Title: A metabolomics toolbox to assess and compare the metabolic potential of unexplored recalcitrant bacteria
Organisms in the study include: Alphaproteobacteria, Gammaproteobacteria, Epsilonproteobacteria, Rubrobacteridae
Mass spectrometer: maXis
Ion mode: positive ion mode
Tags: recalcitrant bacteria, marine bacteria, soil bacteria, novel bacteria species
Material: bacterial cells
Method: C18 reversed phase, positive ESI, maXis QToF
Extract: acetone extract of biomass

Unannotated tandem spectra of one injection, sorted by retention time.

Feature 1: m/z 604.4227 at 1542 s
Main peaks (over 25%):
604.4236

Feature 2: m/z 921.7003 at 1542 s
Main peaks (over 25%):
921.7005
Other peaks (up to 25%):
639.4449 711.4660

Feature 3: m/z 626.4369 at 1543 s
Main peaks (over 25%):
626.4375

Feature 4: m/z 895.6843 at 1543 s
Main peaks (over 25%):
895.6839
Other peaks (up to 25%):
763.5601

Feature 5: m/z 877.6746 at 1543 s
Main peaks (over 25%):
877.6752

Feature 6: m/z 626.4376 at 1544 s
Main peaks (over 25%):
626.4361
Other peaks (up to 25%):
309.2806

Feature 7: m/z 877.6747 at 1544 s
Main peaks (over 25%):
877.6733

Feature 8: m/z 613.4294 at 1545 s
Main peaks (over 25%):
613.4286
Other peaks (up to 25%):
309.2796

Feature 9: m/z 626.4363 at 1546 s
Main peaks (over 25%):
626.4368
Other peaks (up to 25%):
309.2784

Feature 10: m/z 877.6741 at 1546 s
Main peaks (over 25%):
877.6743

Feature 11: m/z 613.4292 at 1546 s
Main peaks (over 25%):
613.4288
Other peaks (up to 25%):
309.2805

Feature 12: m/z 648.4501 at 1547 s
Main peaks (over 25%):
648.4507
Other peaks (up to 25%):
309.2797 613.4297 613.9298 614.4343

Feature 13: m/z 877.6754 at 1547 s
Main peaks (over 25%):
877.6746

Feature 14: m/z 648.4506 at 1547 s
Main peaks (over 25%):
648.4503
Other peaks (up to 25%):
309.2793 613.4288 613.9321

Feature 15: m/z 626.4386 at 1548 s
Main peaks (over 25%):
626.4370
Other peaks (up to 25%):
309.2802

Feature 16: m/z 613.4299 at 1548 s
Main peaks (over 25%):
613.4292

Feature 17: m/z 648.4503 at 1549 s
Main peaks (over 25%):
648.4498
Other peaks (up to 25%):
309.2798

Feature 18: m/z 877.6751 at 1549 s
Main peaks (over 25%):
877.6740
Other peaks (up to 25%):
667.4368

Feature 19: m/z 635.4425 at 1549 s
Main peaks (over 25%):
635.4419
Other peaks (up to 25%):
309.2787

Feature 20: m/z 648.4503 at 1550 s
Main peaks (over 25%):
648.4501
Other peaks (up to 25%):
309.2797 310.2828

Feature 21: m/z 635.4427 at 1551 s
Main peaks (over 25%):
635.4413
Other peaks (up to 25%):
283.2630 309.2783

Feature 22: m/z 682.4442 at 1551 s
Main peaks (over 25%):
648.4503 648.9523 649.4537
Other peaks (up to 25%):
649.9559

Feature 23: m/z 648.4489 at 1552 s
Main peaks (over 25%):
648.4503
Other peaks (up to 25%):
309.2793

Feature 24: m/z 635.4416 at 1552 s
Main peaks (over 25%):
635.4421
Other peaks (up to 25%):
283.2645 309.2794 633.4543

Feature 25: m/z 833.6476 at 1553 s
Main peaks (over 25%):
833.6477
Other peaks (up to 25%):
763.5912 764.5624 764.5965 765.6013 831.6151

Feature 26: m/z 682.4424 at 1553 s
Main peaks (over 25%):
648.4497 648.9518 649.4531
Other peaks (up to 25%):
649.9545

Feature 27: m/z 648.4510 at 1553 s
Main peaks (over 25%):
648.4503
Other peaks (up to 25%):
309.2794 310.2821

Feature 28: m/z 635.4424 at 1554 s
Main peaks (over 25%):
635.4431
Other peaks (up to 25%):
283.2652 309.2791

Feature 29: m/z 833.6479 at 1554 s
Main peaks (over 25%):
833.6479
Other peaks (up to 25%):
467.3202 763.5940 764.5975 765.5991 831.6170

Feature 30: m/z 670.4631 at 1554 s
Main peaks (over 25%):
670.4631
Other peaks (up to 25%):
309.2794 310.2838 635.4407 635.9453 636.4451

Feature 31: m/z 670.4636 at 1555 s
Main peaks (over 25%):
670.4637
Other peaks (up to 25%):
309.2803 310.2825 635.4432 635.9450 636.4464

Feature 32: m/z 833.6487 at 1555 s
Main peaks (over 25%):
833.6472
Other peaks (up to 25%):
467.3225 763.5590 763.5936 764.5952 765.5995 831.6174

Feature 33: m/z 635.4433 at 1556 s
Main peaks (over 25%):
635.4427
Other peaks (up to 25%):
283.2627 309.2819 633.4546

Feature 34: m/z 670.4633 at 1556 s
Main peaks (over 25%):
670.4642
Other peaks (up to 25%):
309.2801 310.2835

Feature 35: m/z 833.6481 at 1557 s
Main peaks (over 25%):
833.6474
Other peaks (up to 25%):
467.3222 763.5928 764.5962 831.6154

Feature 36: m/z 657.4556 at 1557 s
Main peaks (over 25%):
657.4552
Other peaks (up to 25%):
309.2791

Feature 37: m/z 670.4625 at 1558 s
Main peaks (over 25%):
670.4630
Other peaks (up to 25%):
309.2793 310.2825

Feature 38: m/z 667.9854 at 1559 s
Main peaks (over 25%):
309.2794
Other peaks (up to 25%):
69.0697 95.0860 265.2533 310.2829

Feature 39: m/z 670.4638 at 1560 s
Main peaks (over 25%):
670.4624
Other peaks (up to 25%):
309.2794 310.2831

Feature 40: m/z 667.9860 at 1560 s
Main peaks (over 25%):
309.2796
Other peaks (up to 25%):
83.0853 265.2532 310.2833
